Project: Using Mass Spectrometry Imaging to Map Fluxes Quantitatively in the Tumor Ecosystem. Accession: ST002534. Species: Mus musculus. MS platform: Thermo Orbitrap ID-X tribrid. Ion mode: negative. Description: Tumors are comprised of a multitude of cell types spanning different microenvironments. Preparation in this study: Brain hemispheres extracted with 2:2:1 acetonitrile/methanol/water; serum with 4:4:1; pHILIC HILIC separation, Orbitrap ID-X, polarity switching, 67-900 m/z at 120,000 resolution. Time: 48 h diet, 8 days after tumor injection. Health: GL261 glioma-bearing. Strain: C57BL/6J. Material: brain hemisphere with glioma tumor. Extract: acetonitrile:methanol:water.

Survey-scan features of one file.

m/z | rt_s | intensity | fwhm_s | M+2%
105.936 | 105 | 2.1e3 | 19 | -
525.282 | 105 | 2.0e3 | 13 | -
96.009 | 105 | 1.9e3 | 43 | -
241.996 | 105 | 1.9e3 | 9 | -
604.325 | 105 | 1.7e3 | 13 | -
164.002 | 105 | 1.6e3 | 19 | -
190.054 | 107 | 1.3e4 | 6 | -
114.934 | 107 | 1.3e4 | 17 | -
478.295 | 107 | 7.7e3 | 9 | -
436.284 | 107 | 5.0e3 | 11 | -
129.019 | 107 | 4.8e3 | 9 | -
103.003 | 107 | 2.3e3 | 9 | -
88.004 | 107 | 1.7e3 | 19 | -
452.280 | 109 | 1.6e4 | 13 | -
133.992 | 109 | 1.4e4 | 8 | -
112.984 | 109 | 1.2e4 | 21 | -
114.936 | 109 | 6.8e3 | 17 | -
288.779 | 109 | 5.2e3 | 11 | -
112.050 | 109 | 5.1e3 | 21 | -
117.927 | 109 | 5.1e3 | 11 | -
117.055 | 109 | 4.3e3 | 8 | -
171.066 | 109 | 3.9e3 | 26 | -
129.056 | 109 | 3.7e3 | 26 | -
116.934 | 109 | 3.3e3 | 7 | -
157.051 | 109 | 2.9e3 | 11 | -
663.571 | 109 | 2.7e3 | 13 | -
221.030 | 111 | 1.7e4 | 7 | -
122.033 | 111 | 1.5e4 | 9 | -
147.066 | 111 | 1.3e4 | 9 | -
141.019 | 111 | 1.2e4 | 5 | -
187.109 | 111 | 1.2e4 | 5 | -
175.025 | 111 | 1.2e4 | 5 | -
113.024 | 111 | 1.1e4 | 5 | -
101.024 | 111 | 1.0e4 | 11 | -
79.957 | 111 | 9.4e3 | 7 | -
187.098 | 111 | 9.1e3 | 5 | -
171.030 | 111 | 8.0e3 | 7 | -
145.051 | 111 | 7.9e3 | 7 | -
123.902 | 111 | 7.7e3 | 5 | -
125.024 | 111 | 7.6e3 | 5 | -
173.046 | 111 | 7.4e3 | 5 | -
161.082 | 111 | 5.9e3 | 11 | -
185.045 | 111 | 5.3e3 | 7 | -
161.046 | 111 | 5.2e3 | 9 | -
325.184 | 111 | 5.2e3 | 32 | -
178.051 | 111 | 4.7e3 | 40 | -
175.061 | 111 | 4.2e3 | 7 | -
127.040 | 111 | 3.8e3 | 6 | -
203.093 | 111 | 3.8e3 | 11 | -
217.108 | 111 | 3.7e3 | 9 | -
152.072 | 111 | 3.6e3 | 9 | -
143.071 | 111 | 3.5e3 | 7 | -
189.077 | 111 | 3.5e3 | 13 | -
583.347 | 111 | 3.4e3 | 6 | -
138.020 | 111 | 3.3e3 | 5 | -
313.120 | 111 | 3.3e3 | 11 | -
155.002 | 111 | 3.1e3 | 11 | -
201.077 | 111 | 3.0e3 | 11 | -
80.965 | 111 | 2.9e3 | 9 | -
248.080 | 111 | 2.9e3 | 27 | -
130.087 | 111 | 2.7e3 | 17 | -
187.061 | 111 | 2.7e3 | 7 | -
148.040 | 111 | 2.3e3 | 15 | -
215.092 | 111 | 1.9e3 | 7 | -
111.045 | 111 | 1.6e3 | 19 | -
205.035 | 112 | 2.3e4 | 7 | -
157.014 | 112 | 2.2e4 | 5 | -
241.083 | 112 | 2.0e4 | 7 | -
75.009 | 112 | 1.9e4 | 7 | -
130.051 | 112 | 1.8e4 | 7 | -
159.030 | 112 | 1.5e4 | 5 | -
71.013 | 112 | 1.3e4 | 7 | -
122.044 | 112 | 1.2e4 | 5 | -
137.036 | 112 | 1.2e4 | 5 | -
113.036 | 112 | 1.2e4 | 7 | -
79.030 | 112 | 1.0e4 | 9 | -
77.970 | 112 | 9.9e3 | 41 | -
133.051 | 112 | 9.5e3 | 7 | -
189.004 | 112 | 9.2e3 | 11 | -
191.020 | 112 | 8.7e3 | 17 | -
161.009 | 112 | 8.5e3 | 5 | -
151.051 | 112 | 7.9e3 | 9 | -
117.019 | 112 | 7.6e3 | 7 | -
186.045 | 112 | 7.5e3 | 7 | -
83.014 | 112 | 7.5e3 | 7 | -
101.942 | 112 | 7.4e3 | 5 | -
183.030 | 112 | 7.2e3 | 5 | -
97.030 | 112 | 6.9e3 | 11 | -
173.496 | 112 | 6.9e3 | 15 | -
78.967 | 112 | 6.7e3 | 33 | -
160.062 | 112 | 6.7e3 | 5 | -
102.055 | 112 | 6.2e3 | 5 | -
98.025 | 112 | 6.1e3 | 21 | -
95.014 | 112 | 6.1e3 | 7 | -
166.017 | 112 | 5.6e3 | 13 | -
74.991 | 112 | 5.2e3 | 7 | -
173.082 | 112 | 4.4e3 | 7 | -
125.035 | 112 | 4.2e3 | 19 | -
102.055 | 112 | 3.6e3 | 21 | -
72.993 | 112 | 3.5e3 | 7 | -
101.061 | 112 | 3.4e3 | 13 | -
99.020 | 112 | 3.4e3 | 9 | -
89.003 | 112 | 3.3e3 | 26 | -
111.008 | 112 | 3.2e3 | 7 | -
89.013 | 112 | 3.1e3 | 11 | -
99.045 | 112 | 2.7e3 | 11 | -
89.044 | 112 | 2.3e3 | 13 | -
147.030 | 112 | 2.2e3 | 11 | -
86.025 | 112 | 1.8e3 | 19 | -
113.055 | 112 | 1.8e3 | 28 | -
127.897 | 112 | 1.5e3 | 17 | -
114.056 | 112 | 1.5e3 | 9 | -
261.044 | 114 | 7.4e3 | 7 | -
78.959 | 114 | 5.2e3 | 17 | -
247.064 | 114 | 3.9e3 | 7 | -
135.030 | 114 | 2.0e3 | 9 | -
470.256 | 114 | 1.7e3 | 9 | -
88.041 | 116 | 9.6e3 | 9 | -
89.003 | 116 | 4.0e3 | 7 | -
281.100 | 118 | 7.5e3 | 7 | -
311.169 | 118 | 5.0e3 | 34 | -
273.077 | 118 | 2.1e3 | 7 | -
252.088 | 118 | 2.1e3 | 9 | -
167.021 | 118 | 1.6e3 | 11 | -
708.350 | 118 | 1.5e3 | 7 | -
235.954 | 120 | 8.4e3 | 9 | -
146.966 | 120 | 5.5e3 | 7 | -
336.898 | 120 | 3.2e3 | 15 | -
339.928 | 120 | 2.7e3 | 7 | -
339.200 | 120 | 2.3e3 | 32 | -
316.121 | 120 | 2.2e3 | 9 | -
297.153 | 122 | 3.2e3 | 15 | -
482.759 | 123 | 5.5e3 | 13 | -
89.030 | 123 | 5.2e3 | 20 | -
88.997 | 123 | 2.5e3 | 13 | -
263.042 | 123 | 2.3e3 | 15 | -
89.045 | 125 | 6.2e3 | 7 | -
89.032 | 125 | 4.0e3 | 9 | -
88.973 | 125 | 2.3e3 | 26 | -
298.990 | 125 | 2.1e3 | 28 | -
87.009 | 127 | 2.8e4 | 13 | -
181.050 | 127 | 2.5e4 | 7 | -
325.185 | 127 | 8.2e3 | 22 | -
172.958 | 127 | 7.2e3 | 13 | -
101.061 | 127 | 7.0e3 | 30 | -
71.014 | 127 | 6.8e3 | 9 | -
269.980 | 127 | 5.8e3 | 15 | -
227.068 | 127 | 5.7e3 | 9 | -
192.998 | 127 | 5.0e3 | 13 | -
190.072 | 127 | 2.0e3 | 18 | -
746.518 | 127 | 1.6e3 | 22 | -
452.927 | 127 | 1.6e3 | 15 | -
173.495 | 129 | 1.2e4 | 20 | -
89.031 | 129 | 6.6e3 | 11 | -
115.021 | 129 | 6.4e3 | 11 | -
89.033 | 129 | 5.7e3 | 11 | -
89.045 | 129 | 5.2e3 | 17 | -
89.036 | 129 | 3.3e3 | 15 | -
88.773 | 129 | 3.2e3 | 22 | -
89.035 | 129 | 3.0e3 | 15 | -
88.992 | 129 | 2.5e3 | 16 | -
89.015 | 129 | 2.2e3 | 13 | -
88.998 | 129 | 1.9e3 | 18 | -
89.039 | 129 | 1.8e3 | 20 | -
89.007 | 129 | 1.8e3 | 11 | -
88.999 | 129 | 1.7e3 | 24 | -
272.973 | 129 | 1.7e3 | 15 | -
89.277 | 129 | 1.6e3 | 17 | -
270.976 | 131 | 2.7e4 | 15 | -
221.013 | 131 | 1.9e4 | 18 | -
154.947 | 131 | 1.3e4 | 13 | -
75.962 | 131 | 8.9e3 | 15 | -
160.062 | 131 | 6.6e3 | 11 | -
112.023 | 131 | 4.6e3 | 9 | -
339.201 | 131 | 3.9e3 | 24 | -
89.035 | 131 | 3.5e3 | 15 | -
89.047 | 131 | 3.3e3 | 18 | -
271.976 | 131 | 3.3e3 | 11 | -
348.953 | 131 | 2.7e3 | 11 | -
196.029 | 131 | 2.7e3 | 15 | -
119.050 | 131 | 2.7e3 | 9 | -
142.051 | 131 | 2.6e3 | 16 | -
722.689 | 131 | 2.5e3 | 18 | -
89.005 | 131 | 2.2e3 | 24 | -
152.002 | 131 | 1.8e3 | 13 | -
89.007 | 131 | 1.7e3 | 24 | -
135.045 | 132 | 1.0e4 | 11 | -
182.054 | 132 | 7.9e3 | 9 | -
128.035 | 132 | 5.8e3 | 9 | -
288.987 | 132 | 5.1e3 | 15 | -
293.177 | 132 | 4.3e3 | 15 | -
201.058 | 132 | 4.1e3 | 24 | -
89.034 | 132 | 3.8e3 | 20 | -
89.014 | 132 | 3.0e3 | 13 | -
279.069 | 132 | 2.7e3 | 11 | -
297.154 | 132 | 2.5e3 | 24 | -
134.037 | 132 | 2.3e3 | 7 | -
89.056 | 132 | 2.3e3 | 9 | -
396.866 | 132 | 2.0e3 | 16 | -
194.906 | 134 | 2.6e4 | 15 | -
129.019 | 134 | 2.2e4 | 7 | -
111.019 | 134 | 1.8e4 | 17 | -
172.958 | 134 | 1.5e4 | 7 | -
311.170 | 134 | 7.4e3 | 26 | -
163.040 | 134 | 5.7e3 | 11 | -
130.051 | 134 | 5.2e3 | 15 | -
170.997 | 134 | 2.5e3 | 15 | -
89.033 | 134 | 1.5e3 | 24 | -
95.980 | 136 | 2.5e4 | 6 | -
119.035 | 136 | 9.2e3 | 9 | -
104.043 | 136 | 7.1e3 | 13 | -
99.009 | 136 | 6.1e3 | 15 | -
147.030 | 136 | 4.4e3 | 10 | -
265.148 | 136 | 1.5e3 | 60 | -
134.047 | 138 | 1.4e4 | 10 | -
75.962 | 138 | 1.3e4 | 8 | -
175.025 | 138 | 8.6e3 | 11 | -
78.959 | 138 | 4.6e3 | 17 | -
73.030 | 138 | 3.1e3 | 29 | -
167.058 | 138 | 1.7e3 | 8 | -
100.986 | 138 | 1.4e3 | 8 | -
191.020 | 140 | 1.6e4 | 11 | -
187.025 | 140 | 1.1e4 | 8 | -
99.926 | 140 | 7.6e3 | 20 | -
78.967 | 140 | 6.3e3 | 17 | -
130.931 | 140 | 5.7e3 | 11 | -
92.022 | 140 | 5.4e3 | 10 | -
79.957 | 140 | 4.9e3 | 13 | -
75.009 | 140 | 4.3e3 | 13 | -
131.035 | 140 | 2.5e3 | 23 | -
468.241 | 140 | 2.0e3 | 12 | -
115.076 | 140 | 1.9e3 | 11 | -
255.227 | 140 | 1.9e3 | 14 | -
169.018 | 140 | 1.7e3 | 10 | -
83.014 | 140 | 1.5e3 | 19 | -
125.036 | 140 | 1.4e3 | 15 | -
88.004 | 140 | 1.4e3 | 15 | -
112.986 | 142 | 2.2e4 | 10 | -
153.998 | 142 | 3.7e3 | 8 | -
255.228 | 142 | 3.7e3 | 19 | -
114.936 | 142 | 2.9e3 | 23 | -
74.991 | 142 | 2.8e3 | 17 | -
117.056 | 142 | 2.8e3 | 12 | -
80.965 | 142 | 2.7e3 | 10 | -
350.861 | 142 | 2.2e3 | 27 | -
162.982 | 142 | 1.6e3 | 15 | -
176.929 | 142 | 1.6e3 | 12 | -
91.021 | 144 | 2.4e4 | 8 | -
78.959 | 144 | 6.2e3 | 10 | -
106.981 | 144 | 5.8e3 | 8 | -
171.030 | 144 | 3.9e3 | 14 | -
121.041 | 144 | 3.2e3 | 17 | -
834.534 | 144 | 3.0e3 | 38 | -
98.025 | 144 | 2.9e3 | 24 | -
201.041 | 144 | 1.5e3 | 29 | -
191.020 | 146 | 2.4e4 | 12 | -
235.954 | 146 | 9.6e3 | 50 | -
99.926 | 146 | 8.5e3 | 31 | -
111.009 | 146 | 8.5e3 | 14 | -
198.954 | 146 | 8.0e3 | 56 | -
258.921 | 146 | 7.1e3 | 63 | -
92.022 | 146 | 6.3e3 | 8 | -
71.014 | 146 | 5.9e3 | 8 | -
130.931 | 146 | 5.1e3 | 10 | -
232.925 | 146 | 4.9e3 | 52 | -
474.844 | 146 | 3.7e3 | 21 | -
80.965 | 146 | 3.7e3 | 8 | -
242.177 | 146 | 2.8e3 | 23 | -
403.946 | 146 | 2.8e3 | 13 | -
161.045 | 146 | 2.7e3 | 19 | -
173.082 | 146 | 2.7e3 | 15 | -
100.053 | 146 | 2.2e3 | 12 | -
223.040 | 146 | 2.0e3 | 14 | -
138.020 | 146 | 1.9e3 | 21 | -
834.523 | 146 | 1.9e3 | 19 | -
151.998 | 146 | 1.7e3 | 10 | -
126.905 | 148 | 2.1e4 | 40 | -
119.035 | 148 | 1.5e4 | 19 | -
79.957 | 148 | 1.1e4 | 13 | -
157.123 | 148 | 1.1e4 | 27 | -
325.968 | 148 | 6.5e3 | 10 | -
88.041 | 148 | 5.1e3 | 12 | -
140.986 | 148 | 5.0e3 | 15 | -
146.046 | 148 | 4.3e3 | 12 | -
414.876 | 148 | 3.7e3 | 38 | -
155.002 | 148 | 3.5e3 | 12 | -
143.108 | 148 | 3.4e3 | 61 | -
194.940 | 148 | 3.2e3 | 44 | -
99.020 | 148 | 2.6e3 | 19 | -
96.970 | 148 | 2.4e3 | 17 | -
129.056 | 148 | 2.3e3 | 23 | -
95.025 | 148 | 2.2e3 | 42 | -
156.944 | 148 | 2.1e3 | 19 | -
130.087 | 148 | 2.0e3 | 21 | -
167.058 | 148 | 2.0e3 | 19 | -
173.984 | 148 | 1.8e3 | 10 | -
723.024 | 148 | 1.6e3 | 38 | -
338.896 | 148 | 1.6e3 | 21 | -
255.089 | 148 | 1.5e3 | 23 | -
152.000 | 150 | 2.8e4 | 13 | 34
116.035 | 150 | 3.9e3 | 19 | -
107.036 | 150 | 3.4e3 | 10 | -
130.023 | 150 | 2.1e3 | 23 | -
96.960 | 150 | 1.8e3 | 15 | -
68.996 | 150 | 1.5e3 | 23 | -
221.013 | 152 | 4.7e3 | 11 | -
102.056 | 152 | 3.0e3 | 33 | -
74.025 | 152 | 2.1e3 | 12 | -
128.035 | 154 | 2.7e4 | 19 | -
359.125 | 154 | 8.5e3 | 19 | -
123.902 | 154 | 2.8e3 | 15 | -
87.044 | 154 | 2.2e3 | 17 | -
117.019 | 154 | 2.2e3 | 38 | -
154.087 | 154 | 1.7e3 | 31 | -
179.056 | 154 | 1.5e3 | 27 | -
96.977 | 155 | 2.3e4 | 44 | -
112.052 | 155 | 2.1e4 | 21 | -
91.021 | 155 | 1.7e4 | 8 | -
87.045 | 155 | 1.6e4 | 23 | -
83.025 | 155 | 1.5e4 | 108 | -
179.059 | 155 | 6.3e3 | 21 | -
88.041 | 155 | 5.5e3 | 23 | -
159.030 | 155 | 3.7e3 | 25 | -
83.014 | 155 | 2.4e3 | 19 | -
138.020 | 155 | 2.3e3 | 49 | -
188.046 | 155 | 2.0e3 | 15 | -
162.982 | 155 | 1.8e3 | 31 | -
85.030 | 157 | 1.4e4 | 21 | -
71.014 | 157 | 5.9e3 | 11 | -
131.035 | 157 | 4.9e3 | 8 | -
526.019 | 157 | 3.3e3 | 11 | -
74.025 | 157 | 2.5e3 | 13 | -
96.970 | 157 | 2.4e3 | 11 | -
134.043 | 157 | 2.4e3 | 11 | -
93.035 | 157 | 2.3e3 | 48 | -
87.004 | 157 | 2.2e3 | 31 | -
107.036 | 159 | 2.2e4 | 15 | -
199.025 | 159 | 1.5e4 | 15 | -
133.051 | 159 | 1.1e4 | 15 | 88
312.095 | 159 | 8.8e3 | 15 | -
533.189 | 159 | 8.0e3 | 11 | -
288.072 | 159 | 7.3e3 | 15 | -
147.030 | 159 | 6.3e3 | 11 | -
92.022 | 159 | 6.2e3 | 13 | -
404.033 | 159 | 4.1e3 | 17 | -
329.085 | 159 | 4.0e3 | 11 | -
141.019 | 159 | 3.8e3 | 17 | -
115.076 | 159 | 2.5e3 | 23 | -
482.758 | 159 | 2.4e3 | 29 | -
326.056 | 159 | 2.2e3 | 13 | -
466.122 | 159 | 1.6e3 | 15 | -
766.533 | 159 | 1.6e3 | 27 | -
88.004 | 159 | 1.5e3 | 29 | -
266.090 | 161 | 2.2e4 | 15 | -
175.025 | 161 | 1.1e4 | 9 | -
448.042 | 161 | 7.8e3 | 15 | -
116.035 | 161 | 6.5e3 | 13 | -
78.967 | 161 | 6.5e3 | 15 | -
326.111 | 161 | 5.3e3 | 15 | -
130.931 | 161 | 4.9e3 | 23 | -
128.034 | 161 | 4.9e3 | 23 | -
404.035 | 161 | 4.7e3 | 19 | -
121.041 | 161 | 3.5e3 | 49 | -
114.936 | 161 | 3.2e3 | 33 | -
130.087 | 161 | 2.9e3 | 31 | -
99.020 | 161 | 2.8e3 | 15 | -
197.043 | 161 | 1.9e3 | 13 | -
235.040 | 161 | 1.9e3 | 15 | -
477.178 | 161 | 1.7e3 | 13 | -
603.998 | 161 | 1.7e3 | 17 | -
473.847 | 161 | 1.5e3 | 36 | -
94.001 | 161 | 1.4e3 | 34 | -
99.009 | 163 | 1.6e4 | 36 | -
372.971 | 163 | 6.1e3 | 36 | -
161.009 | 163 | 6.1e3 | 15 | -
161.046 | 163 | 5.5e3 | 34 | -
78.959 | 163 | 5.4e3 | 15 | -
96.985 | 163 | 4.4e3 | 56 | -
93.019 | 163 | 4.1e3 | 23 | -
173.958 | 163 | 3.3e3 | 50 | -
357.089 | 163 | 3.1e3 | 13 | -
79.030 | 163 | 2.7e3 | 9 | -
447.045 | 163 | 2.5e3 | 13 | -
294.994 | 163 | 2.2e3 | 29 | -
526.021 | 163 | 2.2e3 | 8 | -
157.087 | 163 | 1.4e3 | 84 | -
155.002 | 165 | 5.7e3 | 27 | -
139.113 | 165 | 4.5e3 | 8 | -
395.132 | 165 | 2.1e3 | 19 | -
328.976 | 165 | 1.9e3 | 11 | -
371.974 | 165 | 1.5e3 | 57 | -
347.037 | 165 | 1.4e3 | 15 | -
202.117 | 167 | 9.0e3 | 8 | -
92.022 | 167 | 6.4e3 | 8 | -
145.014 | 167 | 4.5e3 | 10 | -
395.133 | 167 | 3.0e3 | 15 | -
83.014 | 167 | 2.4e3 | 29 | -
201.110 | 169 | 9.2e3 | 17 | -
100.052 | 169 | 7.3e3 | 19 | -
173.494 | 169 | 5.2e3 | 31 | -
